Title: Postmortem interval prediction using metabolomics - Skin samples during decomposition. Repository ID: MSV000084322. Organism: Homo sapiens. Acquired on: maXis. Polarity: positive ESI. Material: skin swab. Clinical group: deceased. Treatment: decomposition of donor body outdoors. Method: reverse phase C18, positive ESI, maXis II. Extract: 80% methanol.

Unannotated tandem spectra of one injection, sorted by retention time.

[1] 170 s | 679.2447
143.1074 = 3,
207.1222 = 3,
211.1319 = 4,
235.1092 = 3,
237.1166 = 3,
249.1127 = 7,
250.0932 = 4,
267.1269 = 6,
283.0869 = 4,
299.2019 = 3,
335.1530 = 6,
337.1054 = 55,
337.1747 = 3,
338.1045 = 17,
339.1030 = 4,
353.2051 = 3,
365.0314 = 3,
365.1349 = 100,
365.1956 = 3,
366.1374 = 21,
367.1541 = 7,
367.2080 = 4,
382.1870 = 3,
465.2181 = 4,
480.1346 = 4,
495.1476 = 3,
506.6991 = 3,
572.1965 = 3

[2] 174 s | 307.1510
111.0797 = 6,
143.0712 = 5,
167.0610 = 5,
171.0786 = 5,
181.0247 = 5,
181.1060 = 6,
187.0437 = 5,
193.0883 = 6,
201.0135 = 4,
219.1111 = 6,
245.0664 = 7,
252.1971 = 5,
257.0750 = 7,
263.9850 = 8,
268.0791 = 4,
269.1206 = 6,
271.0396 = 7,
271.1196 = 8,
272.1147 = 6,
273.0901 = 6,
283.1182 = 4,
287.1026 = 4,
289.0803 = 7,
289.1622 = 8,
290.1033 = 5,
297.0705 = 6,
305.1053 = 8,
307.1519 = 100

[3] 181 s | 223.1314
98.9808 = 8,
99.0839 = 6,
123.0794 = 6,
145.1049 = 7,
160.0589 = 7,
167.0337 = 4,
177.0164 = 7,
192.1219 = 6,
205.1160 = 7,
207.1249 = 8,
215.0114 = 4,
221.0774 = 6,
223.1296 = 100

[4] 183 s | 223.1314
83.0705 = 10,
97.0689 = 12,
112.9678 = 7,
125.0485 = 7,
137.0978 = 7,
149.0492 = 2,
163.0941 = 8,
171.0785 = 5,
178.0800 = 12,
189.0843 = 8,
194.1299 = 7,
195.1436 = 9,
204.0988 = 8,
204.1775 = 7,
205.1238 = 10,
207.1143 = 6,
207.1357 = 7,
223.1293 = 100

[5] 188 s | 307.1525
118.0877 = 2,
121.0711 = 2,
125.0990 = 4,
127.0404 = 2,
137.0906 = 2,
141.0583 = 2,
148.9631 = 1,
151.0728 = 2,
167.0723 = 1,
167.1082 = 1,
171.1204 = 3,
187.0644 = 1,
193.0780 = 2,
201.1307 = 2,
209.0699 = 1,
227.0263 = 2,
234.2356 = 2,
245.0180 = 2,
261.0946 = 1,
263.0555 = 2,
267.1265 = 1,
289.1497 = 5,
290.1946 = 3,
291.1352 = 3,
291.1913 = 1,
305.1037 = 1,
305.1318 = 5,
307.1524 = 100

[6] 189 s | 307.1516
107.0317 = 2,
107.0408 = 2,
143.0674 = 2,
161.0963 = 2,
165.0472 = 1,
190.1117 = 2,
199.0697 = 1,
210.1460 = 2,
223.0976 = 2,
226.0252 = 2,
227.0610 = 2,
229.0954 = 1,
229.1532 = 2,
245.0700 = 2,
247.1160 = 2,
253.0522 = 2,
255.0784 = 2,
263.0728 = 2,
289.1602 = 2,
290.1184 = 3,
290.1800 = 2,
291.1302 = 1,
291.1577 = 2,
291.2043 = 2,
303.7877 = 2,
305.1318 = 2,
305.1942 = 2,
307.1516 = 100

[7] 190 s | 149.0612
93.0745 = 8,
105.0305 = 14,
105.0514 = 6,
121.0980 = 3,
149.0600 = 100

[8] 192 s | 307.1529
129.0737 = 4,
147.1210 = 4,
158.9931 = 5,
163.1047 = 5,
165.0480 = 4,
167.1062 = 7,
173.0613 = 3,
174.1043 = 4,
175.0745 = 4,
177.0087 = 3,
186.1231 = 4,
190.1263 = 5,
199.1020 = 3,
208.1333 = 4,
215.0300 = 3,
216.0224 = 3,
240.0045 = 4,
247.0957 = 5,
251.0886 = 4,
268.0648 = 3,
269.1536 = 6,
271.0874 = 5,
289.1408 = 9,
289.2741 = 5,
291.1928 = 4,
305.0898 = 6,
305.1338 = 11,
307.1510 = 100

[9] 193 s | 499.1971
105.0294 = 52,
107.0535 = 32,
135.0838 = 26,
143.1170 = 36,
145.1786 = 31,
158.9878 = 33,
196.0992 = 25,
229.1133 = 34,
233.0774 = 27,
243.1120 = 30,
247.0337 = 25,
247.0598 = 29,
249.9885 = 28,
257.1200 = 27,
259.0768 = 30,
262.1174 = 32,
265.0849 = 26,
267.1449 = 32,
269.1169 = 31,
272.1471 = 25,
283.1494 = 34,
292.1242 = 27,
299.9756 = 31,
331.1177 = 33,
337.1022 = 100,
337.1363 = 26,
376.0858 = 34,
497.1675 = 77

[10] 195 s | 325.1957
99.0220 = 6,
99.0431 = 8,
105.0676 = 8,
127.0851 = 6,
160.9912 = 6,
167.1413 = 8,
181.0489 = 12,
181.1168 = 6,
183.1112 = 7,
189.0454 = 8,
190.0933 = 6,
191.1048 = 10,
195.0409 = 10,
197.0112 = 10,
207.1190 = 6,
219.0521 = 6,
225.1315 = 6,
230.0631 = 8,
265.1585 = 7,
271.1678 = 8,
272.9924 = 7,
285.2853 = 6,
286.3027 = 7,
291.1929 = 7,
307.2141 = 7,
323.1360 = 7,
323.1905 = 13,
325.1976 = 100

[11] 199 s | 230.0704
105.0010 = 11,
105.0330 = 100,
106.0086 = 9,
106.0548 = 6,
109.1027 = 14,
149.0115 = 23,
149.0619 = 29,
150.0638 = 46,
151.0729 = 6,
160.9223 = 8,
160.9715 = 18,
160.9941 = 36,
163.0359 = 7,
164.0370 = 8,
179.0022 = 16,
180.0073 = 9,
181.0396 = 8,
184.0102 = 9,
195.1340 = 20,
197.0110 = 24,
198.0205 = 7,
207.0581 = 35,
211.0863 = 6,
211.1279 = 13,
211.1550 = 7,
212.0981 = 39,
213.1542 = 9,
215.0240 = 84

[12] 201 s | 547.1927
101.0600 = 1,
137.0498 = 1,
149.0936 = 1,
233.0795 = 18,
234.0388 = 1,
234.0836 = 1,
236.0870 = 1,
261.1025 = 1,
265.1417 = 1,
265.1838 = 1,
267.1110 = 1,
291.0889 = 1,
335.1527 = 4,
335.1885 = 1,
336.9724 = 2,
337.0125 = 2,
337.1043 = 100,
337.1709 = 1,
338.1073 = 23,
339.1049 = 5,
339.1828 = 2,
529.2951 = 1,
545.1722 = 1

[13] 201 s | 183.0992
97.9688 = 49,
123.0813 = 73,
155.1040 = 67,
159.9819 = 100,
161.0792 = 77,
163.0378 = 96,
165.0822 = 73,
165.1337 = 76,
166.0947 = 85

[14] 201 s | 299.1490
95.0515 = 11,
106.0367 = 12,
107.0466 = 25,
107.0857 = 15,
109.0992 = 13,
121.0613 = 12,
127.0818 = 12,
133.0591 = 16,
151.1146 = 14,
163.0799 = 11,
165.0915 = 15,
165.1678 = 14,
183.0626 = 13,
193.1684 = 14,
204.9375 = 18,
205.1239 = 22,
225.0642 = 12,
229.0418 = 12,
247.0879 = 27,
257.1529 = 11,
263.1583 = 15,
265.1343 = 20,
266.0091 = 12,
273.0821 = 13,
279.1361 = 14,
283.0134 = 14,
297.1200 = 26,
299.1478 = 100

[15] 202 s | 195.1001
135.0870 = 12,
177.1363 = 11,
178.1231 = 14,
179.1077 = 19,
195.0962 = 100

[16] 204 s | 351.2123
98.0925 = 4,
164.9203 = 5,
168.0278 = 5,
185.1204 = 4,
191.0531 = 7,
209.0690 = 7,
219.0971 = 4,
222.1156 = 5,
225.1200 = 4,
235.0958 = 29,
237.0937 = 5,
247.1723 = 4,
251.0503 = 5,
251.1469 = 4,
256.9690 = 5,
289.1417 = 4,
293.1414 = 9,
293.1868 = 5,
305.1786 = 5,
307.1467 = 12,
313.0440 = 5,
317.0725 = 5,
333.1399 = 5,
333.1969 = 13,
335.2006 = 4,
349.1685 = 10,
349.2063 = 6,
351.2087 = 100

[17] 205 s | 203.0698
87.0317 = 8,
105.0086 = 7,
105.0342 = 9,
178.9872 = 5,
179.0077 = 13,
180.0000 = 7,
203.0661 = 100

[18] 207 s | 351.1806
93.0609 = 5,
161.0972 = 4,
181.0573 = 7,
182.0752 = 6,
203.1281 = 4,
204.1056 = 5,
205.1174 = 4,
209.0752 = 4,
215.0597 = 4,
217.1532 = 6,
223.1389 = 4,
235.0956 = 23,
251.1277 = 5,
273.0717 = 4,
277.0595 = 4,
278.1016 = 7,
293.1653 = 4,
303.1749 = 4,
307.0124 = 4,
307.1388 = 12,
321.1217 = 7,
327.1705 = 4,
333.1884 = 8,
333.2061 = 7,
344.1217 = 7,
349.0441 = 5,
349.1725 = 18,
351.1834 = 100

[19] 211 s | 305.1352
97.0657 = 5,
99.0823 = 5,
107.0849 = 4,
123.0766 = 4,
144.0732 = 5,
174.0594 = 4,
180.0296 = 4,
191.0702 = 5,
201.0593 = 5,
204.1161 = 4,
217.0419 = 4,
217.1325 = 6,
227.0781 = 4,
234.1254 = 5,
237.1215 = 4,
241.0771 = 5,
249.0588 = 4,
257.0850 = 5,
261.0838 = 6,
265.1095 = 8,
268.2025 = 4,
275.1479 = 5,
276.1237 = 5,
284.9367 = 5,
285.1368 = 4,
299.0828 = 8,
303.1458 = 4,
305.1365 = 100

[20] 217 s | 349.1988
107.0906 = 3,
135.0822 = 3,
147.0972 = 2,
153.1047 = 3,
167.1035 = 3,
169.0559 = 3,
169.0928 = 2,
175.1100 = 3,
180.0797 = 3,
193.1048 = 2,
195.1096 = 3,
201.0815 = 3,
205.1118 = 2,
211.1329 = 3,
215.1297 = 2,
244.0582 = 2,
257.1133 = 2,
275.1556 = 2,
289.1409 = 4,
291.0421 = 3,
295.1575 = 3,
297.1539 = 2,
313.1486 = 7,
331.1729 = 4,
347.0652 = 4,
347.1884 = 6,
347.2380 = 3,
349.1969 = 100

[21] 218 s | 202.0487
87.0973 = 18,
111.1148 = 19,
121.0961 = 27,
143.0918 = 26,
163.0608 = 26,
176.9847 = 14,
183.1059 = 33,
185.1295 = 7,
199.0251 = 22,
199.0621 = 27,
202.0487 = 100

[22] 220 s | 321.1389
123.0365 = 40,
140.1062 = 41,
145.0887 = 44,
167.0729 = 39,
168.9916 = 51,
178.0750 = 37,
184.1061 = 23,
185.1615 = 46,
207.1431 = 35,
221.0871 = 54,
225.1425 = 35,
230.1288 = 45,
245.0826 = 36,
245.1329 = 54,
245.1590 = 63,
260.1198 = 38,
263.1313 = 43,
267.2015 = 28,
279.0189 = 37,
291.1623 = 41,
296.0950 = 25,
299.0540 = 91,
301.1443 = 32,
303.1205 = 32,
309.1097 = 27,
319.1193 = 37,
319.1541 = 100,
319.2323 = 29

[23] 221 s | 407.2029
105.0295 = 7,
130.0510 = 6,
153.0698 = 7,
189.0982 = 8,
199.0722 = 6,
227.1036 = 7,
233.0667 = 8,
249.0703 = 6,
249.1113 = 9,
249.1543 = 8,
251.1276 = 31,
252.0558 = 6,
252.1293 = 12,
267.0443 = 7,
283.0935 = 7,
285.1385 = 10,
317.2119 = 6,
319.2003 = 6,
332.1718 = 6,
335.2082 = 6,
355.2433 = 6,
370.2155 = 6,
388.1375 = 6,
391.1927 = 8,
391.2528 = 8,
405.0709 = 10,
405.1881 = 25,
407.2076 = 100

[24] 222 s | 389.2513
97.0665 = 3,
143.0789 = 3,
149.0259 = 4,
167.0315 = 3,
167.0746 = 4,
173.1226 = 4,
177.1169 = 4,
191.0768 = 4,
196.0792 = 3,
217.1404 = 3,
227.1302 = 3,
237.1367 = 3,
245.1419 = 4,
247.0722 = 3,
247.0869 = 3,
261.0961 = 3,
273.1263 = 3,
281.1089 = 3,
292.0273 = 3,
293.0841 = 3,
333.2466 = 3,
335.2323 = 3,
369.1301 = 3,
370.2679 = 5,
371.2094 = 3,
373.1964 = 3,
387.2311 = 5,
389.2516 = 100

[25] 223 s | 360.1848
105.0311 = 10,
106.0353 = 10,
109.0673 = 13,
136.0688 = 12,
153.0786 = 11,
163.0735 = 100,
164.0832 = 19,
172.1015 = 9,
175.1414 = 8,
177.1251 = 9,
189.0941 = 15,
208.0924 = 10,
209.1047 = 11,
235.1200 = 9,
245.1445 = 17,
248.0718 = 8,
249.1495 = 9,
253.0994 = 13,
289.1265 = 12,
299.0903 = 9,
305.0763 = 8,
317.0776 = 8,
319.1032 = 9,
323.1826 = 9,
325.1968 = 9,
339.2101 = 11,
341.1661 = 9,
358.2610 = 8

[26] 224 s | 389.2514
95.0869 = 15,
123.0209 = 8,
125.0749 = 8,
131.0659 = 8,
149.0259 = 8,
156.1149 = 8,
167.1001 = 8,
191.0649 = 9,
195.1063 = 8,
215.0827 = 8,
216.1406 = 9,
217.0824 = 98,
218.0652 = 9,
221.0161 = 8,
233.0878 = 11,
235.1233 = 9,
247.1328 = 8,
277.0611 = 9,
291.0990 = 8,
313.1159 = 11,
313.1819 = 8,
333.1722 = 12,
336.0973 = 8,
369.1148 = 8,
387.1586 = 12,
387.1825 = 16,
387.2367 = 20,
389.2487 = 100

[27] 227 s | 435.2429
96.0582 = 23,
105.0371 = 41,
149.0650 = 28,
201.0092 = 23,
233.0602 = 26,
233.0875 = 70,
234.0764 = 33,
247.1293 = 30,
250.1942 = 24,
257.1525 = 23,
258.1533 = 36,
258.1978 = 30,
259.1299 = 22,
265.1391 = 27,
267.1190 = 35,
283.0404 = 31,
293.1670 = 26,
306.1446 = 25,
309.2089 = 30,
312.1116 = 24,
353.1906 = 24,
363.1369 = 30,
381.1891 = 29,
417.1750 = 25,
417.2402 = 30,
433.1340 = 33,
433.1836 = 81,
433.2346 = 100

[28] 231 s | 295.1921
86.0621 = 32,
95.0776 = 24,
99.0449 = 24,
101.0233 = 25,
105.0267 = 26,
123.0867 = 20,
125.0641 = 60,
146.1064 = 23,
160.9854 = 28,
163.1203 = 24,
163.1420 = 22,
175.1468 = 30,
179.0772 = 25,
183.1351 = 22,
193.1171 = 29,
195.0923 = 20,
197.1190 = 49,
209.1155 = 100,
210.1230 = 22,
235.0761 = 24,
238.0479 = 31,
251.2435 = 25,
277.2153 = 53,
279.1312 = 23,
285.0551 = 29,
293.1776 = 31,
293.2109 = 26,
295.1942 = 75

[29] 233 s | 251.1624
107.0540 = 3,
113.0977 = 4,
118.0718 = 3,
141.0578 = 5,
141.0952 = 6,
144.9918 = 5,
161.1054 = 4,
173.1354 = 6,
177.1357 = 3,
181.1177 = 4,
191.0941 = 4,
192.1936 = 1,
193.1188 = 4,
193.2036 = 6,
210.0574 = 5,
215.1500 = 3,
216.0368 = 4,
217.0147 = 2,
217.0819 = 3,
233.1033 = 4,
233.1416 = 2,
235.1350 = 4,
251.1630 = 100

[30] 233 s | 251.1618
105.0289 = 5,
110.9777 = 5,
147.1170 = 3,
191.0951 = 6,
224.0703 = 6,
232.1036 = 5,
232.1252 = 5,
233.1547 = 7,
235.1298 = 13,
249.1493 = 3,
251.1596 = 100

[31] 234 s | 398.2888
89.0569 = 11,
91.0580 = 13,
93.0677 = 10,
99.0383 = 10,
112.0780 = 11,
137.1032 = 8,
181.0582 = 10,
193.0849 = 9,
196.1724 = 19,
207.0904 = 9,
220.1610 = 11,
221.1109 = 10,
227.0417 = 8,
245.0286 = 9,
245.0764 = 9,
259.1275 = 18,
277.1030 = 15,
284.1838 = 28,
285.1879 = 13,
292.1109 = 11,
297.1166 = 10,
361.1901 = 12,
372.1336 = 8,
378.0241 = 9,
379.2145 = 11,
380.2185 = 10,
396.2585 = 18,
398.2879 = 100

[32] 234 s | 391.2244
173.9942 = 19,
179.0027 = 18,
183.0436 = 18,
203.1312 = 38,
209.1135 = 15,
213.1303 = 22,
217.1443 = 33,
218.1430 = 15,
227.1300 = 20,
231.1221 = 37,
232.9399 = 15,
233.0789 = 21,
245.1396 = 46,
247.1221 = 19,
249.1000 = 15,
249.1337 = 24,
269.0614 = 15,
270.1377 = 20,
282.2113 = 20,
318.2072 = 17,
323.1916 = 21,
331.1422 = 17,
339.1874 = 20,
346.6505 = 15,
355.2143 = 21,
373.1730 = 26,
373.2249 = 64,
389.1888 = 100

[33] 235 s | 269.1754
83.0635 = 12,
95.0480 = 18,
95.0895 = 16,
99.0328 = 18,
105.0293 = 13,
111.0813 = 11,
121.0913 = 15,
125.0907 = 13,
125.1043 = 11,
131.0915 = 15,
133.1094 = 12,
139.1169 = 13,
149.0982 = 12,
149.1360 = 15,
159.1096 = 15,
167.0755 = 15,
177.1319 = 31,
180.1483 = 12,
195.1324 = 19,
204.0041 = 12,
212.1195 = 16,
217.0744 = 14,
235.1349 = 11,
238.1742 = 12,
251.1516 = 11,
256.0630 = 14,
267.1606 = 16,
269.1785 = 100

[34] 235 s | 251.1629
135.0819 = 6,
139.0996 = 4,
157.1052 = 5,
158.0723 = 6,
169.0833 = 2,
175.1030 = 4,
189.1295 = 4,
191.0892 = 5,
220.2002 = 1,
225.1486 = 4,
230.0850 = 5,
233.1461 = 3,
235.1011 = 3,
235.1298 = 6,
237.0408 = 3,
237.9176 = 4,
248.0529 = 2,
251.1662 = 100

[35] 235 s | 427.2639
99.0370 = 8,
105.0772 = 10,
109.0599 = 12,
137.0947 = 9,
139.0751 = 11,
143.1064 = 12,
169.0307 = 9,
180.0927 = 8,
193.1255 = 10,
217.0651 = 9,
218.1278 = 13,
235.1217 = 8,
262.0374 = 9,
269.1343 = 8,
295.1370 = 8,
307.1177 = 10,
335.2376 = 10,
340.9730 = 12,
343.1505 = 8,
362.2726 = 8,
383.2285 = 9,
391.1446 = 8,
393.2345 = 10,
407.1744 = 10,
425.1663 = 12,
425.2188 = 37,
425.2631 = 12,
427.2666 = 100

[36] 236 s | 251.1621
105.0263 = 78,
136.0840 = 93,
139.1105 = 100,
163.0994 = 67,
163.1159 = 84,
164.0991 = 75,
165.0270 = 35,
169.0591 = 82,
209.0762 = 64,
227.9550 = 35,
234.1191 = 73,
247.0921 = 55,
248.1060 = 45

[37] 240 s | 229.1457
99.0439 = 10,
99.0826 = 11,
109.1041 = 18,
125.0993 = 11,
126.9841 = 7,
130.0598 = 10,
130.9673 = 3,
138.0585 = 9,
142.0675 = 7,
149.0554 = 9,
149.0710 = 8,
149.9887 = 5,
154.0510 = 3,
155.1038 = 10,
159.1212 = 9,
165.1220 = 9,
169.1116 = 16,
189.0305 = 8,
207.0182 = 7,
211.0974 = 10,
214.9582 = 13,
224.8604 = 10,
229.1462 = 100

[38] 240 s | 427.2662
81.0709 = 6,
107.0849 = 5,
141.0904 = 9,
143.1051 = 6,
151.1168 = 5,
163.0840 = 7,
169.0820 = 10,
175.0962 = 5,
184.0654 = 6,
191.1047 = 6,
219.1428 = 5,
226.0789 = 7,
231.1297 = 6,
245.1455 = 6,
254.1773 = 8,
271.0913 = 9,
276.1153 = 6,
293.2341 = 6,
308.1260 = 6,
311.2060 = 6,
314.1207 = 7,
346.1187 = 6,
371.2634 = 5,
375.1687 = 6,
389.2477 = 7,
425.1987 = 5,
425.2515 = 11,
427.2684 = 100

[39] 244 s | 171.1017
81.0531 = 12,
83.0420 = 7,
93.0734 = 8,
97.0629 = 8,
97.1044 = 7,
99.0036 = 5,
99.0470 = 26,
101.0228 = 38,
102.0278 = 15,
107.0833 = 7,
109.0413 = 8,
111.0211 = 9,
111.0418 = 11,
113.0945 = 10,
125.0942 = 26,
131.0834 = 8,
131.1048 = 9,
135.0852 = 5,
150.0163 = 5,
153.0890 = 18,
171.1045 = 100

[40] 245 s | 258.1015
105.0336 = 64,
109.0502 = 14,
109.0987 = 28,
127.0787 = 17,
133.0676 = 16,
159.1352 = 14,
160.9863 = 68,
163.0756 = 47,
164.0770 = 72,
165.0825 = 19,
178.9942 = 18,
184.1012 = 17,
192.0620 = 18,
197.0098 = 100,
198.1020 = 19,
209.0614 = 35,
215.0099 = 20,
215.0332 = 42,
216.0160 = 15,
217.0371 = 14,
233.0399 = 21,
239.0548 = 13,
239.1290 = 24,
240.1350 = 29,
241.1284 = 35,
255.0637 = 19

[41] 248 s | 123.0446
79.0564 = 29,
96.8879 = 7,
105.0336 = 19,
123.0426 = 100

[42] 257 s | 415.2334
97.0984 = 4,
98.1068 = 6,
130.1281 = 4,
149.0587 = 4,
153.0904 = 4,
175.1099 = 4,
187.0904 = 4,
189.1124 = 16,
193.1266 = 4,
227.1169 = 11,
235.1378 = 5,
235.1897 = 5,
245.1449 = 4,
259.0946 = 30,
260.0678 = 4,
261.1129 = 58,
262.0948 = 4,
262.1252 = 7,
319.1738 = 4,
324.1553 = 4,
339.1901 = 4,
353.1650 = 4,
355.1967 = 4,
397.2206 = 11,
398.2097 = 4,
399.1076 = 4,
413.2105 = 5,
415.2357 = 100

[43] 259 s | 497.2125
81.0385 = 2,
93.0675 = 2,
109.0992 = 2,
137.1037 = 2,
165.0998 = 2,
173.0925 = 3,
175.1031 = 2,
181.0810 = 2,
181.1314 = 2,
219.1414 = 2,
227.0988 = 2,
231.0941 = 2,
239.0544 = 2,
259.0396 = 2,
259.0954 = 23,
260.0977 = 5,
261.1082 = 100,
262.1098 = 6,
263.1124 = 2,
317.1431 = 3,
337.1112 = 2,
377.1560 = 4,
395.1523 = 2,
437.1480 = 3,
437.1876 = 6,
494.2547 = 2,
495.1963 = 2,
495.3227 = 3

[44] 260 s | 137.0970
79.0553 = 53,
93.0606 = 61,
95.0791 = 39,
107.0810 = 27,
109.0550 = 43,
109.0996 = 100,
120.0529 = 49

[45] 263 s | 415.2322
126.1026 = 12,
149.0656 = 21,
175.0872 = 18,
176.1269 = 11,
209.0927 = 12,
226.1826 = 10,
230.2154 = 15,
235.1277 = 24,
253.1458 = 10,
259.0974 = 13,
261.1064 = 100,
262.1173 = 18,
267.0554 = 11,
278.1810 = 16,
284.2065 = 10,
285.1713 = 15,
295.1496 = 10,
296.1125 = 12,
309.1759 = 14,
317.0563 = 12,
325.2142 = 11,
347.1356 = 11,
362.2854 = 10,
363.2218 = 14,
379.2203 = 11,
399.2446 = 11,
413.2074 = 15,
413.2559 = 10

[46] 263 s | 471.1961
99.0825 = 2,
104.0578 = 2,
123.0523 = 2,
155.1170 = 3,
161.8171 = 2,
227.1239 = 6,
233.0787 = 29,
234.0833 = 4,
235.0868 = 3,
241.0505 = 2,
259.1005 = 3,
261.0049 = 2,
261.1104 = 100,
262.1096 = 21,
263.0979 = 3,
264.1343 = 2,
279.2042 = 2,
281.1188 = 3,
283.1605 = 3,
284.1873 = 2,
311.2142 = 2,
347.0238 = 2,
375.1855 = 2,
435.1556 = 2,
452.2379 = 3,
468.2047 = 2,
469.2421 = 5,
469.2828 = 2

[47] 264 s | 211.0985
97.9691 = 4,
99.0640 = 4,
105.0342 = 48,
105.1220 = 2,
107.0784 = 3,
149.0225 = 4,
149.0605 = 100,
149.1045 = 3,
149.1244 = 4,
150.0389 = 2,
150.0636 = 10,
158.0022 = 1,
176.1050 = 3,
178.0515 = 2,
187.1245 = 5,
192.8967 = 3,
193.0836 = 6,
193.1271 = 18,
194.1233 = 6,
201.9780 = 4

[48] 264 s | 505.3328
109.1042 = 2,
140.0690 = 2,
165.1209 = 2,
179.0105 = 2,
233.0736 = 4,
237.1421 = 2,
251.1281 = 3,
257.1363 = 2,
261.0881 = 3,
261.1118 = 10,
267.1494 = 8,
293.1561 = 2,
295.1585 = 2,
337.0884 = 2,
347.1583 = 3,
351.2044 = 2,
425.1675 = 2,
433.2450 = 2,
435.1485 = 2,
447.2431 = 2,
459.1463 = 2,
471.2006 = 2,
489.3102 = 2,
502.3904 = 2,
503.1608 = 2,
503.2543 = 5,
503.2984 = 4,
505.3374 = 100

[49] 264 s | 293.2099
95.0300 = 48,
107.0881 = 44,
109.0471 = 41,
121.1067 = 57,
125.0573 = 39,
137.0997 = 40,
139.0253 = 42,
141.0956 = 50,
151.0652 = 39,
151.0923 = 40,
151.1101 = 50,
163.1119 = 100,
163.1480 = 50,
165.1364 = 37,
169.0902 = 69,
173.0969 = 40,
176.1258 = 40,
177.1265 = 53,
182.1172 = 37,
191.0875 = 47,
231.1264 = 46,
249.1507 = 44,
253.0296 = 45,
265.1623 = 42,
275.1982 = 86,
277.2200 = 65,
291.0909 = 80,
291.1313 = 38

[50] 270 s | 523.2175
131.0933 = 6,
168.0940 = 7,
185.1521 = 6,
201.1208 = 8,
202.1328 = 6,
255.1136 = 7,
261.1111 = 15,
262.1239 = 6,
267.1598 = 7,
282.1772 = 6,
286.2754 = 9,
298.1740 = 6,
337.1256 = 6,
343.1606 = 15,
349.1590 = 8,
350.9857 = 6,
357.1567 = 8,
365.1412 = 6,
393.1952 = 6,
403.1823 = 8,
463.1966 = 24,
464.1964 = 10,
520.3251 = 7,
521.2268 = 15,
521.2676 = 16,
521.3057 = 12,
521.3463 = 11,
523.2115 = 100

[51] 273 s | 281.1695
97.0244 = 13,
99.9728 = 12,
107.0868 = 16,
109.1042 = 25,
121.0652 = 20,
124.0828 = 19,
153.1333 = 22,
166.1132 = 14,
167.0900 = 15,
175.1194 = 12,
179.0617 = 14,
179.1804 = 20,
184.0616 = 15,
187.1101 = 19,
197.0541 = 12,
199.0662 = 20,
209.1164 = 14,
211.0328 = 13,
211.0744 = 46,
213.1043 = 13,
225.0805 = 26,
247.2119 = 12,
247.2430 = 18,
265.1237 = 12,
265.2394 = 20,
265.2556 = 19,
279.1385 = 15,
281.1691 = 100
